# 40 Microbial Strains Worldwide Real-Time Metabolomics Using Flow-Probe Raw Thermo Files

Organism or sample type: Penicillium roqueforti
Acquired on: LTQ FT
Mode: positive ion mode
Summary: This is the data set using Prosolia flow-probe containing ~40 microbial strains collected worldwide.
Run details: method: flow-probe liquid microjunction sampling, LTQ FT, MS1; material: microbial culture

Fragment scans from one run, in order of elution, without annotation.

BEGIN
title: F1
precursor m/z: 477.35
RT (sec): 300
m/z (Th),Abundance (%)
232.95,2
234.96,4
237.06,100
238.13,9
263.02,10
348.07,3
349.01,2
349.98,3
350.96,3
358.08,3
358.90,7
360.12,36
361.01,13
361.98,5
377.19,4
378.09,96
379.13,16
407.89,5
408.78,19
415.17,3
416.09,2
417.08,8
418.11,13
418.97,12
420.03,5
429.98,4
430.87,15
432.05,6
433.15,3
434.23,2
438.94,4
440.14,6
440.99,7
458.24,11
459.22,19
460.20,7
END

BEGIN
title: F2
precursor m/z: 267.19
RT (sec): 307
m/z (Th),Abundance (%)
129.01,5
150.00,4
150.99,3
152.00,5
182.10,3
197.02,2
198.77,87
202.96,100
206.01,11
206.86,27
207.98,3
208.82,46
211.07,3
220.10,4
221.15,4
222.09,2
223.12,11
224.12,3
225.15,3
231.18,3
237.11,2
239.14,4
248.07,25
249.02,57
250.05,12
250.92,86
251.90,24
252.88,24
253.84,7
END

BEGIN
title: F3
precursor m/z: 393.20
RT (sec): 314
m/z (Th),Abundance (%)
145.00,3
159.14,5
159.95,7
172.13,20
173.09,3
174.18,3
192.99,20
194.07,29
195.13,17
216.91,10
256.82,3
258.95,6
264.91,3
266.97,27
268.23,21
269.23,5
280.00,3
323.17,39
324.19,100
325.04,48
335.23,6
336.20,25
375.18,23
376.14,6
END

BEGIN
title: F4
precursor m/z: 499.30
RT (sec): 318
m/z (Th),Abundance (%)
259.09,100
260.09,9
372.70,8
380.81,15
382.18,22
382.88,34
384.13,4
400.18,9
430.76,24
441.05,14
461.00,2
463.13,23
480.49,10
481.29,35
482.14,8
END

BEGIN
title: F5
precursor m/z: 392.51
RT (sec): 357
m/z (Th),Abundance (%)
174.04,2
192.97,46
194.02,30
195.08,3
198.22,3
199.12,5
205.03,5
206.18,3
256.82,4
259.02,4
266.66,11
273.91,3
322.20,32
323.21,100
324.19,18
325.02,9
334.24,9
335.23,35
336.25,5
374.23,7
375.19,4
END

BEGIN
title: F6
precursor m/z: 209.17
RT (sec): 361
m/z (Th),Abundance (%)
69.87,7
80.69,100
82.68,71
83.83,23
85.95,4
110.01,2
111.97,5
123.08,3
124.89,54
125.97,3
135.03,12
136.02,4
136.99,4
139.04,3
140.01,5
145.85,19
146.96,2
148.86,49
149.96,10
151.02,4
152.96,25
162.94,18
164.00,9
165.04,7
166.06,10
167.05,8
168.10,6
179.10,9
180.02,9
180.99,96
182.06,17
189.96,10
190.98,55
192.06,23
193.02,30
194.07,6
END

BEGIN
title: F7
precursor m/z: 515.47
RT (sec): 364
m/z (Th),Abundance (%)
275.15,4
367.38,4
368.08,3
386.72,4
388.82,8
389.80,4
396.25,20
396.99,17
397.94,9
398.92,35
400.02,10
444.28,8
445.98,6
446.85,27
447.96,11
451.31,17
452.28,5
454.91,18
456.10,10
456.90,49
458.06,19
468.97,14
470.09,8
471.28,7
472.23,8
476.79,9
478.04,10
478.89,37
480.08,8
487.27,100
488.27,25
496.18,19
496.82,25
497.38,21
498.29,19
505.96,6
END

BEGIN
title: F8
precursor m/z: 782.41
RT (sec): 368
m/z (Th),Abundance (%)
499.38,6
501.40,6
506.28,6
509.43,7
597.44,5
598.58,10
662.76,5
663.59,10
664.47,47
665.36,6
666.34,53
667.08,8
714.70,14
721.40,21
722.45,100
723.55,53
724.56,22
726.55,8
728.40,6
735.24,7
735.90,8
736.47,8
737.18,9
743.02,8
743.80,9
744.65,18
745.37,29
746.31,33
747.35,7
751.59,8
758.54,12
759.32,6
762.32,6
763.27,51
764.32,61
765.29,8
END

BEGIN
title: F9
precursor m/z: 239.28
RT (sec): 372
m/z (Th),Abundance (%)
108.00,7
109.05,5
132.80,19
133.93,6
134.92,9
143.96,85
144.99,7
166.95,4
168.05,68
169.01,17
170.01,5
176.96,5
179.00,7
180.05,5
180.82,57
181.98,24
183.09,16
192.14,4
193.17,7
194.07,14
194.99,57
196.03,88
196.99,100
198.07,19
203.05,8
208.12,47
209.10,20
210.10,20
211.07,21
212.15,14
219.97,14
220.93,96
222.03,42
223.14,22
224.16,49
225.12,11
END

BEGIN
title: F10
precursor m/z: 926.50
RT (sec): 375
m/z (Th),Abundance (%)
798.70,17
806.71,30
808.58,51
809.72,25
810.76,34
827.18,23
828.59,18
829.44,20
856.55,33
857.57,22
858.81,15
866.66,31
867.51,22
868.33,36
875.97,29
876.71,13
877.60,30
878.70,62
879.69,33
880.50,33
882.08,15
887.78,24
888.84,62
889.93,46
890.69,24
891.38,22
895.17,18
896.40,16
901.90,95
902.71,32
903.33,25
905.71,19
906.50,82
907.26,87
908.09,100
909.14,35
END

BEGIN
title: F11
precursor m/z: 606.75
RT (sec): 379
m/z (Th),Abundance (%)
365.14,6
372.82,9
470.64,9
480.87,16
488.04,7
488.60,43
489.22,6
489.85,55
490.84,63
525.22,7
538.71,44
547.14,7
548.10,48
548.85,26
549.39,15
556.83,27
557.36,17
557.86,7
559.32,6
559.85,32
560.91,68
563.41,5
569.96,39
570.69,29
571.20,19
576.19,17
583.03,19
583.63,11
584.33,11
586.45,3
587.51,66
588.34,100
589.29,85
592.27,3
596.68,9
597.22,14
END

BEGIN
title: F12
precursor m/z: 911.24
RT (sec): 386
m/z (Th),Abundance (%)
814.28,16
821.27,5
842.51,13
852.34,16
861.36,5
863.69,37
864.86,28
874.04,11
887.57,32
888.09,5
891.64,15
892.55,100
893.32,15
894.04,14
END

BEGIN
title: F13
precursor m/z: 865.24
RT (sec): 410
m/z (Th),Abundance (%)
723.48,7
724.73,3
747.50,2
748.42,7
751.63,10
796.59,2
805.88,4
815.41,2
818.77,2
827.82,3
828.54,9
836.58,100
837.67,47
838.70,12
840.89,3
845.72,3
846.39,25
847.22,9
847.75,6
END

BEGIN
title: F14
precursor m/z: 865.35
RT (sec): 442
m/z (Th),Abundance (%)
728.64,12
738.56,24
739.63,5
745.94,9
746.75,32
747.74,33
748.66,69
749.69,26
750.47,17
795.54,7
796.43,100
797.63,26
804.69,13
805.51,25
806.59,42
807.64,17
808.45,9
814.82,4
817.63,23
818.66,57
819.67,28
820.49,6
826.60,12
828.15,81
828.78,20
829.58,30
830.54,12
836.63,39
837.64,8
840.91,30
841.89,39
842.76,15
845.63,24
846.47,47
847.46,31
848.55,5
END

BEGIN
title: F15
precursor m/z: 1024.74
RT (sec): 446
m/z (Th),Abundance (%)
515.40,17
523.32,6
790.62,14
820.46,39
830.41,9
887.50,8
888.50,16
897.23,7
898.50,16
906.70,59
907.66,36
908.66,48
955.68,7
956.36,100
957.64,14
964.32,7
965.08,23
965.59,10
966.36,35
967.40,16
977.70,93
978.55,97
985.47,28
986.60,36
987.63,70
988.58,42
990.31,7
990.95,7
997.04,8
1000.30,79
1001.31,57
1002.25,22
1004.98,31
1005.54,29
1006.23,31
1006.81,25
END

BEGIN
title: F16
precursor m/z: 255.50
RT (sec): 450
m/z (Th),Abundance (%)
80.74,7
128.83,5
138.82,4
194.05,24
195.02,36
196.04,16
196.71,100
198.74,13
212.06,3
213.15,4
220.05,2
237.03,35
238.03,19
239.15,3
END

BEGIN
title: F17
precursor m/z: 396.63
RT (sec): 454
m/z (Th),Abundance (%)
134.00,5
161.95,2
260.82,4
268.91,7
270.79,15
278.13,3
278.99,6
280.04,14
281.04,27
306.27,5
323.37,4
328.90,16
332.14,2
337.13,3
338.97,100
351.14,4
360.82,23
377.28,23
378.12,38
379.18,29
END

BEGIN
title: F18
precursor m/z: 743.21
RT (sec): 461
m/z (Th),Abundance (%)
508.77,9
616.64,49
617.59,8
622.73,4
624.56,54
625.57,23
626.45,80
627.08,26
627.78,35
674.54,100
682.36,4
684.36,50
685.00,23
685.81,13
694.27,3
696.11,18
696.86,27
697.59,8
705.91,12
706.75,66
707.82,12
719.60,9
720.27,4
724.24,50
725.21,24
END

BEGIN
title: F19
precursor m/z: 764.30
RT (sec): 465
m/z (Th),Abundance (%)
283.00,4
376.09,3
385.91,3
430.09,13
447.10,40
604.64,4
628.60,30
630.18,13
638.52,29
645.59,9
646.90,97
648.02,94
648.92,99
686.18,4
695.77,12
696.51,59
703.30,100
704.25,50
705.23,15
706.14,9
706.64,36
717.65,15
726.04,7
726.91,4
727.72,22
728.63,12
734.31,9
735.36,40
736.40,24
742.59,8
745.33,31
746.27,15
746.77,18
END

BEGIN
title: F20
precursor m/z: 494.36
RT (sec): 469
m/z (Th),Abundance (%)
258.88,28
368.82,4
376.10,14
376.87,26
378.22,8
378.79,49
390.95,8
394.26,16
405.00,11
426.82,13
433.18,40
434.27,4
435.21,66
435.86,11
436.92,24
439.25,16
448.09,13
456.00,4
456.86,42
457.92,69
458.90,62
463.00,4
465.22,100
466.33,19
475.45,4
476.36,43
477.19,24
END

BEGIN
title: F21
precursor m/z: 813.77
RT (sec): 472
m/z (Th),Abundance (%)
686.50,25
694.55,22
696.58,79
697.64,27
698.45,12
744.56,100
745.50,8
746.49,81
750.41,8
752.73,4
754.56,18
755.41,10
756.36,13
766.63,15
774.82,4
776.27,5
777.12,15
777.73,4
789.68,9
794.68,38
795.62,20
796.26,17
END

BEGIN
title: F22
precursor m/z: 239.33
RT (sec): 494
m/z (Th),Abundance (%)
108.05,6
110.86,6
112.86,10
120.91,4
132.86,16
133.91,5
134.95,11
143.95,71
151.05,6
163.03,7
166.90,4
167.95,61
169.13,7
170.09,9
171.00,8
178.99,8
180.92,87
182.09,24
183.09,14
192.96,8
194.04,12
194.97,28
195.99,91
196.96,100
198.07,21
203.15,8
208.10,54
209.16,18
210.10,17
211.04,14
212.10,9
221.04,61
222.11,31
223.16,17
224.17,64
225.14,7
END

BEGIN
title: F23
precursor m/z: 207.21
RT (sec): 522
m/z (Th),Abundance (%)
80.77,36
85.91,2
105.00,2
121.95,61
146.87,100
END

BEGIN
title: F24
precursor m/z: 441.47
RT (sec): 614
m/z (Th),Abundance (%)
206.04,8
206.91,7
213.99,5
258.96,5
273.06,35
274.15,6
293.13,5
305.03,6
311.14,9
313.04,6
315.07,27
316.11,7
322.96,9
325.05,23
326.12,10
329.20,5
372.81,28
373.95,9
379.16,57
380.18,16
381.10,6
382.13,15
382.99,16
384.08,12
394.12,5
394.96,19
396.13,14
397.13,9
398.22,6
399.27,8
402.88,5
405.01,13
406.15,7
422.17,27
423.13,100
424.16,38
END

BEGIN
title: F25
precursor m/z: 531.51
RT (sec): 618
m/z (Th),Abundance (%)
394.62,30
401.13,19
402.46,38
404.75,58
411.10,16
412.16,32
413.01,33
414.04,43
415.02,43
416.11,27
461.90,26
462.87,87
463.98,31
467.27,19
470.07,18
471.17,46
472.03,49
473.02,55
474.10,25
484.03,29
484.92,76
486.04,51
487.19,18
488.19,24
492.97,19
493.99,35
494.96,70
496.04,33
503.26,52
504.29,21
507.72,18
508.37,19
512.18,77
513.16,100
514.16,62
521.43,18
END

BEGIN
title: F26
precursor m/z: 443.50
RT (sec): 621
m/z (Th),Abundance (%)
208.90,9
258.98,10
274.12,13
281.09,12
311.23,15
314.09,9
315.12,12
316.08,14
316.96,29
317.98,12
324.97,40
326.02,25
326.94,31
327.95,28
329.00,44
374.04,12
374.84,65
376.00,29
380.21,29
382.07,18
383.03,23
384.09,41
385.00,47
385.97,30
396.74,93
398.10,28
399.18,44
400.23,19
406.10,15
406.97,48
408.11,25
414.17,11
424.18,100
425.19,89
426.19,78
427.24,12
END

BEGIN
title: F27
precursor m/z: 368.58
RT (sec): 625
m/z (Th),Abundance (%)
191.07,8
199.98,9
205.06,55
206.09,19
233.02,22
239.05,10
240.08,8
241.17,18
242.96,6
250.03,6
251.06,8
252.07,7
253.00,17
254.07,9
255.20,9
279.14,8
281.11,24
297.11,7
298.24,10
298.92,9
299.95,15
301.02,55
308.11,15
309.05,23
309.96,33
310.96,66
322.17,13
323.06,25
324.27,84
325.23,15
327.13,14
332.98,43
349.18,43
350.12,76
351.09,100
352.08,39
END

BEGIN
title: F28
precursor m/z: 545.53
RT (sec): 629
m/z (Th),Abundance (%)
408.89,17
416.16,23
417.08,19
418.06,14
418.81,18
426.09,9
426.93,15
428.03,26
428.92,38
430.01,24
431.15,12
475.92,32
476.85,61
477.93,26
480.28,24
485.17,17
486.16,20
487.01,25
488.06,25
497.96,34
498.87,100
500.03,44
501.22,17
502.19,13
506.98,11
507.99,25
508.93,36
510.00,25
516.18,8
521.43,8
522.26,22
526.14,57
527.15,69
528.19,46
529.27,9
535.50,13
END

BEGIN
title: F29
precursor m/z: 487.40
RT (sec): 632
m/z (Th),Abundance (%)
244.12,6
258.99,13
350.90,11
355.17,10
359.02,10
360.94,17
362.02,7
367.15,14
368.14,10
368.91,22
369.94,21
370.97,41
372.08,27
418.00,30
418.84,85
419.95,26
426.16,10
427.08,31
428.11,29
429.05,38
430.10,23
439.99,19
440.82,100
442.02,42
443.23,23
444.17,17
449.02,14
450.10,52
450.97,56
451.94,18
464.13,8
468.18,61
469.17,90
470.17,56
471.34,8
478.29,9
END

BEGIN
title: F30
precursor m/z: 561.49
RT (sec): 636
m/z (Th),Abundance (%)
364.06,13
424.90,13
433.14,39
434.08,14
434.82,19
441.23,14
442.14,23
443.01,25
444.02,28
445.00,51
446.07,32
491.95,20
492.88,60
493.95,25
498.24,13
499.17,14
500.26,16
501.03,19
502.09,40
502.97,39
503.96,35
512.77,21
514.02,24
514.90,75
516.03,53
517.15,26
518.21,27
524.04,33
525.02,45
526.05,17
537.58,16
538.60,30
542.21,81
543.17,100
544.24,99
551.75,14
END

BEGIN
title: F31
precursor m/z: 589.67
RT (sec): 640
m/z (Th),Abundance (%)
379.21,10
407.20,11
425.21,31
442.30,9
452.87,16
460.65,13
462.52,23
463.97,10
470.90,21
472.00,17
472.92,25
474.13,27
475.26,10
491.21,8
520.63,53
521.29,13
521.90,18
529.07,9
529.98,16
531.05,34
532.06,25
542.94,100
543.52,20
544.10,34
545.15,15
546.22,8
551.05,8
553.03,34
554.01,17
565.74,17
566.38,13
567.09,16
570.30,40
571.21,60
572.16,45
580.55,9
END

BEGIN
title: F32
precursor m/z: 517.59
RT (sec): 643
m/z (Th),Abundance (%)
365.15,11
380.90,17
387.13,12
388.99,15
390.77,75
398.94,37
399.99,22
400.87,64
402.12,39
427.10,11
448.46,40
449.02,42
450.05,54
454.19,13
455.05,16
456.92,39
458.06,24
458.91,44
460.05,30
470.48,38
471.00,48
472.01,45
473.18,24
474.28,19
479.00,18
480.03,18
480.87,100
482.06,33
486.18,12
488.25,24
489.38,12
493.57,13
494.26,15
498.21,71
499.13,92
500.15,53
END

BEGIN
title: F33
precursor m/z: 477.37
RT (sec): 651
m/z (Th),Abundance (%)
231.09,2
235.11,3
237.07,99
238.10,9
262.97,9
281.09,2
348.24,3
350.97,2
358.11,2
359.07,3
360.09,32
361.08,9
362.16,4
377.18,4
378.11,100
379.11,20
407.94,7
408.80,16
409.98,3
417.20,7
418.19,9
419.10,4
420.13,3
430.41,11
431.00,12
432.00,5
433.16,4
434.22,2
439.01,2
440.10,3
441.01,6
458.08,9
459.10,21
460.13,10
END

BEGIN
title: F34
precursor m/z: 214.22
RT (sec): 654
m/z (Th),Abundance (%)
69.78,16
83.92,2
96.78,4
98.87,3
115.88,10
120.88,5
129.02,2
135.05,11
154.07,2
154.97,6
156.92,8
157.99,4
164.97,8
167.06,4
167.95,5
168.92,14
169.92,8
171.02,4
172.09,4
172.94,5
177.00,18
181.02,9
182.14,2
183.06,3
184.93,16
186.00,10
187.02,7
194.98,100
195.98,48
196.93,39
198.11,3
END

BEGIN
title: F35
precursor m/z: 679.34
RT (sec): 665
m/z (Th),Abundance (%)
561.03,2
562.02,4
563.06,4
564.13,2
593.41,3
609.82,3
610.80,6
611.94,3
618.31,4
620.11,5
621.23,4
630.72,4
631.30,3
632.87,7
633.98,6
635.27,100
636.29,32
641.01,2
642.20,8
643.07,4
644.25,2
649.89,2
655.23,3
656.21,6
660.13,7
661.20,11
662.23,6
END

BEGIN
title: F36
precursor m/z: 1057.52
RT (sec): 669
m/z (Th),Abundance (%)
930.96,6
936.40,14
939.98,20
940.54,12
941.14,23
958.34,38
959.24,22
960.36,12
983.40,6
988.32,7
988.88,37
993.72,17
998.22,7
998.83,13
1007.11,14
1007.72,12
1008.73,22
1009.74,19
1010.65,40
1011.99,27
1013.09,6
1016.36,10
1018.86,7
1019.98,9
1020.54,34
1021.35,35
1025.31,17
1026.05,7
1032.05,12
1033.31,60
1034.10,44
1035.18,15
1037.82,43
1038.51,100
1039.42,56
1041.31,7
END

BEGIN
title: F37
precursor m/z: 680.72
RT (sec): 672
m/z (Th),Abundance (%)
563.19,3
564.04,4
565.01,5
578.21,2
583.32,3
593.37,2
612.87,5
617.24,2
619.32,3
621.22,4
622.10,3
622.97,4
630.74,3
631.27,3
631.98,4
633.01,2
633.86,3
635.23,100
636.31,34
637.37,9
642.26,3
643.17,6
643.99,3
644.99,6
650.18,2
661.37,13
662.28,12
663.24,13
END

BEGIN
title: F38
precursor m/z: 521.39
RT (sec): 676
m/z (Th),Abundance (%)
259.09,20
281.12,3
295.12,10
298.46,3
390.21,3
391.15,4
392.16,31
393.11,8
394.80,8
400.86,3
402.82,10
404.07,9
405.00,12
405.96,8
452.26,10
452.99,13
454.01,5
459.23,10
461.18,6
462.11,9
463.01,16
464.03,10
474.92,21
476.12,9
477.16,6
478.13,7
482.91,8
484.04,10
485.02,13
486.04,10
502.29,27
503.19,100
504.29,34
505.13,3
511.67,4
512.81,2
END

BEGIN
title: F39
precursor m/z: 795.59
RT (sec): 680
m/z (Th),Abundance (%)
564.54,7
668.65,23
674.59,7
676.53,41
677.57,14
678.45,95
679.38,37
680.35,72
726.46,48
728.55,14
734.39,26
735.50,25
736.52,57
737.36,33
738.37,50
742.46,17
745.56,14
746.45,17
747.33,8
748.52,57
749.60,33
750.53,8
756.50,13
757.10,11
758.14,44
758.95,54
759.99,34
765.38,8
771.09,12
771.67,17
772.30,25
773.04,7
775.35,15
776.36,100
777.46,91
778.42,14
END

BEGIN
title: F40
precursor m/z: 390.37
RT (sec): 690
m/z (Th),Abundance (%)
165.05,2
192.99,57
194.05,6
198.08,6
205.03,8
320.16,4
322.10,100
323.17,21
334.10,28
335.21,5
END
